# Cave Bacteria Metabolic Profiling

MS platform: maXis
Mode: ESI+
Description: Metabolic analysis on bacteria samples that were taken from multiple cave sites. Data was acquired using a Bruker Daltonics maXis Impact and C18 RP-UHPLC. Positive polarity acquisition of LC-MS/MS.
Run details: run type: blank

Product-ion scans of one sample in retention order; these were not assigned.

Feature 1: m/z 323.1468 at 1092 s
main peaks, over 15%: 323.1490,251.1238. other peaks, up to 15%: 321.2280,307.1968,303.1509,300.0720,281.9662,268.2973,267.1296,256.0228,255.0758,252.1445,251.1701,237.0866,235.1410,231.0621,222.0508,219.8878,213.1025,211.0790,206.9265,195.0246,180.0929,175.0312,149.0234,140.0014,133.0664,99.9912.

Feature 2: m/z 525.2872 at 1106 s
main peaks, over 15%: 525.2896. other peaks, up to 15%: 523.2803,486.3672,482.1796,481.2342,383.1794,375.0363,341.1835,321.0424,320.8663,306.2264,301.1424,299.9524,281.8836,254.1007,253.1120,249.1775,249.0112,244.8382,239.0994,222.1195,184.0550,172.1065,171.9057,150.1373,149.0408,148.9826,129.9688.

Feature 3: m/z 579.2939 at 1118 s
main peaks, over 15%: 302.1480,301.1415,184.8954,158.0844. other peaks, up to 15%: 561.5545,543.5099,462.7649,351.2624,331.2301,330.9407,328.9044,312.9593,311.2176,301.2036,265.1848,265.1492,260.8842,245.0437,240.0811,236.8305,200.0709,197.0570,173.1408,172.0955,163.9163,161.0582,109.1011,107.0841.

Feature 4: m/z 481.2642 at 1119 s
main peaks, over 15%: 481.2639,461.4305. other peaks, up to 15%: 419.2274,401.1563,376.1306,367.2323,352.8737,343.3019,343.2503,343.2205,327.8526,315.1892,312.1616,308.8271,301.1387,297.1808,288.1288,278.9413,237.0630,203.9897,189.0178,187.0498,174.9976,172.0977,158.0751,148.9851,146.8167,140.9868.

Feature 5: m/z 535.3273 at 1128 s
main peaks, over 15%: 535.3244,533.4136,193.0170,184.8897,175.0188,172.0981,163.1513,133.1013. other peaks, up to 15%: 519.3625,455.3759,409.1869,396.9316,351.1993,330.3121,305.2884,300.8589,299.0996,260.9775,254.1000,230.1002,229.0220,227.1248,226.0655,214.0795,213.0570,193.1644,140.0420,109.1005.

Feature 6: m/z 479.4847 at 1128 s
main peaks, over 15%: 479.4776,462.4390,461.4317,447.4236,419.4231,417.3901,343.3427,343.2238,280.1878,279.8485,253.9606,245.0719,226.0984,223.1015,223.0659,217.0828,216.9422,189.1628,184.9794,184.8904,182.1133,177.1709,158.0827,155.1127,143.1239,121.0645,100.1309,99.0853.

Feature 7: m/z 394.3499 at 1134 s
main peaks, over 15%: 394.3492,134.0988. other peaks, up to 15%: 392.2897,392.1945,388.2788,379.3842,376.2430,351.2323,336.2743,323.3516,323.2623,322.2527,309.2538,308.1292,299.2958,269.1751,251.1367,237.8628,232.0766,210.0733,193.1949,189.0154,185.8368,172.9920,153.1607,135.0995,126.0893,103.0783.

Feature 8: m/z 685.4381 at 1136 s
main peaks, over 15%: 685.4393. other peaks, up to 15%: 683.5499,637.5674,596.8801,593.2143,497.2735,455.2695,400.9692,389.3326,386.2676,349.2758,346.1326,345.2419,345.2161,343.2209,338.3368,317.0164,308.0555,289.0879,287.1680,287.1175,269.0998,239.1364,184.8894,162.9938,161.0809,158.9650,157.0970.

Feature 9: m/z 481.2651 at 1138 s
main peaks, over 15%: 481.2662,254.1020,137.1326. other peaks, up to 15%: 479.4886,462.4707,437.2858,421.3717,392.2018,363.9150,361.2271,343.2273,311.1550,309.2784,261.2669,221.2233,217.0771,210.9040,207.2136,189.1685,163.1489,158.9664,152.1562,151.1501,139.1145,123.1138,122.1079,98.1045,96.0909.

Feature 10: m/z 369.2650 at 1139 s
main peaks, over 15%: 369.2650,327.2372,135.1185. other peaks, up to 15%: 344.0001,331.2571,329.2486,326.2269,323.2670,310.2240,307.2346,303.1644,279.2083,263.2411,250.0866,247.1561,245.1227,235.9728,219.1770,199.0246,192.1006,189.0215,186.8850,169.0492,155.0119,146.9210,136.1278,116.9859,111.0496.

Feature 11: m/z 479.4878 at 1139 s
main peaks, over 15%: 461.4289,459.4635,456.4093,455.3101,441.3537,437.3663,421.2997,343.2215,340.2425,315.0462,313.2107,297.9127,283.1281,219.0593,201.0572,197.0999,185.1634,184.8876,179.1966,175.0406,163.0022,158.0798,146.9162,145.0740,136.1185,116.9730,109.1038,95.0912.

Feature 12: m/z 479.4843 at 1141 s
main peaks, over 15%: 461.4279,443.4312,436.2773,411.2777,401.3928,400.2268,393.2899,318.9921,302.9218,291.2731,275.2892,274.9397,273.1660,254.0977,251.1722,240.8095,227.0776,191.1837,181.0960,168.1534,165.1281,165.0821,162.9158,154.0209,141.9899,137.1221,135.1252,109.1004.

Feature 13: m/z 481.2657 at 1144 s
main peaks, over 15%: 481.2643. other peaks, up to 15%: 479.4261,479.2566,478.2185,444.3518,443.3969,392.2335,386.0966,343.2319,340.7918,337.0004,331.1983,275.1305,268.0775,265.2632,252.1397,237.9734,233.2138,229.1277,216.0943,185.8858,184.8933,172.0983,147.0483,123.1117,107.0862,104.9720,95.0823.

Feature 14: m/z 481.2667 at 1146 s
main peaks, over 15%: 481.2665. other peaks, up to 15%: 479.4803,478.2490,472.5713,451.8163,402.2529,397.2650,385.1599,367.1989,343.2254,325.2957,307.2300,299.1930,270.2397,269.1233,267.2710,244.0899,233.0317,225.1463,216.9309,184.8898,173.0759,172.0954,164.0720,152.1539,147.0025,113.0947,107.9727.

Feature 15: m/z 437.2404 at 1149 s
main peaks, over 15%: 437.2381,184.8922,149.0305. other peaks, up to 15%: 434.4364,434.3313,393.8333,390.2910,351.1885,343.2215,325.1342,304.9623,304.1670,302.0776,288.0754,280.7974,270.1284,268.2173,252.8755,211.1928,180.0699,170.1489,165.0587,151.0304,147.0025,142.1649,142.1199,135.0025,97.0990.

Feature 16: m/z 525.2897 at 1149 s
main peaks, over 15%: 525.2907. other peaks, up to 15%: 523.5915,497.8331,441.2896,415.9664,391.1750,364.7498,337.1137,329.2908,325.2274,308.1852,301.1455,284.8142,275.1172,263.8953,255.8683,253.2139,252.8819,235.2093,184.8903,183.2204,170.9900,161.1367,158.9614,132.0144,125.0980,109.0972,105.0677.

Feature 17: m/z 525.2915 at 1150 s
main peaks, over 15%: 525.2951,522.5985,252.8757,184.8879. other peaks, up to 15%: 523.6064,523.4439,523.3929,523.2612,522.6848,496.8421,484.3849,328.1954,317.2862,283.1775,273.2609,248.2159,225.2179,224.0619,223.0592,209.1124,190.9087,185.8852,179.1695,158.0805,151.1527,145.0148,141.1429,122.9662.

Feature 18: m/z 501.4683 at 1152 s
main peaks, over 15%: 501.4702,499.2501,301.2073,249.2446,180.0756,162.0821,158.9643,95.0999. other peaks, up to 15%: 469.3325,459.4034,459.3523,453.1913,453.1617,447.4335,403.2788,374.3148,311.9417,311.8855,274.9299,238.8947,217.0835,185.8970,185.0524,171.1204,167.0417,164.8728,161.1320,142.9936.

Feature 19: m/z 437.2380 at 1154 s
main peaks, over 15%: 437.2381,170.9977,158.9939. other peaks, up to 15%: 435.3993,391.1591,369.2621,315.8463,315.1660,313.1719,304.8233,298.8832,287.1212,286.9494,260.8910,227.9825,219.9360,187.0691,184.8912,174.9982,173.0122,169.1623,167.0155,166.9847,162.9432,158.9638,145.0107,141.0176,138.0871.

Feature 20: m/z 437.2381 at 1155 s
main peaks, over 15%: 437.2403,184.8877. other peaks, up to 15%: 435.6613,401.8454,389.2150,335.3344,331.1811,326.7881,322.7955,310.1629,303.1974,287.1377,268.8162,252.8700,252.0476,241.1078,238.8752,191.0181,187.0328,185.0137,175.9957,175.0096,173.0083,163.0040,158.9950,158.0779,97.0694,85.9578.

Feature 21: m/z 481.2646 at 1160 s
main peaks, over 15%: 481.2631. other peaks, up to 15%: 479.5352,479.4362,456.8963,407.6768,374.1217,369.7782,367.2292,323.2767,318.9666,284.7718,276.8740,266.0309,264.8358,263.8921,261.8874,256.1260,254.0972,237.8905,227.0621,195.1228,184.8909,179.0098,178.9805,168.9272,162.9104,140.0680,109.0995.

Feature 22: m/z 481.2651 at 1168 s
main peaks, over 15%: 481.2663. other peaks, up to 15%: 479.4151,460.8100,411.2895,404.8528,391.7695,382.7414,375.7696,324.9734,315.2326,305.8972,251.9695,245.0787,237.0117,199.1616,196.1128,191.9512,186.9118,185.1171,179.0311,172.0983,166.0488,158.9466,144.0102,137.1313,116.0608,109.1015,96.0871.

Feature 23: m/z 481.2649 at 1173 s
main peaks, over 15%: 481.2673,172.0996. other peaks, up to 15%: 479.2325,411.7978,397.7688,377.2624,365.8065,361.7990,359.8016,338.9233,319.0843,312.9358,312.8444,309.9085,305.1434,288.0556,248.7802,240.1066,214.0191,203.0319,200.1335,198.0551,188.0578,179.1431,159.0845,148.9856,123.1185,114.1012.

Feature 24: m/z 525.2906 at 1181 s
main peaks, over 15%: 525.2906. other peaks, up to 15%: 496.4021,466.9152,452.4802,445.7611,431.1396,424.6716,387.1324,381.3309,371.2632,368.0300,361.8442,357.1181,345.0362,338.9780,288.8522,278.9852,274.8340,261.9939,226.1139,211.0197,197.9767,189.0020,186.9172,163.9524,144.9947,133.9308,125.0181.

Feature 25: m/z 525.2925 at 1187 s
main peaks, over 15%: 525.2911,522.6807,517.3707,515.8210,481.1559,475.7557,469.7137,467.9275,449.8103,447.0910,441.1367,378.9036,362.8305,362.2552,353.2321,349.0751,345.2307,282.1374,266.9152,263.0816,250.9358,242.9106,237.0507,233.9271,218.8316,214.9265,186.1103,159.0137.

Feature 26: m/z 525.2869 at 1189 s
main peaks, over 15%: 525.2887,459.1484,284.9219. other peaks, up to 15%: 520.1683,455.0019,454.8831,443.1586,431.3772,427.1969,415.0818,408.2297,389.3714,384.9673,377.9482,339.9545,330.8427,328.9220,320.9211,315.0266,311.9014,268.8973,224.9308,199.0654,190.7982,176.9374,174.9028,146.9941,136.9352.
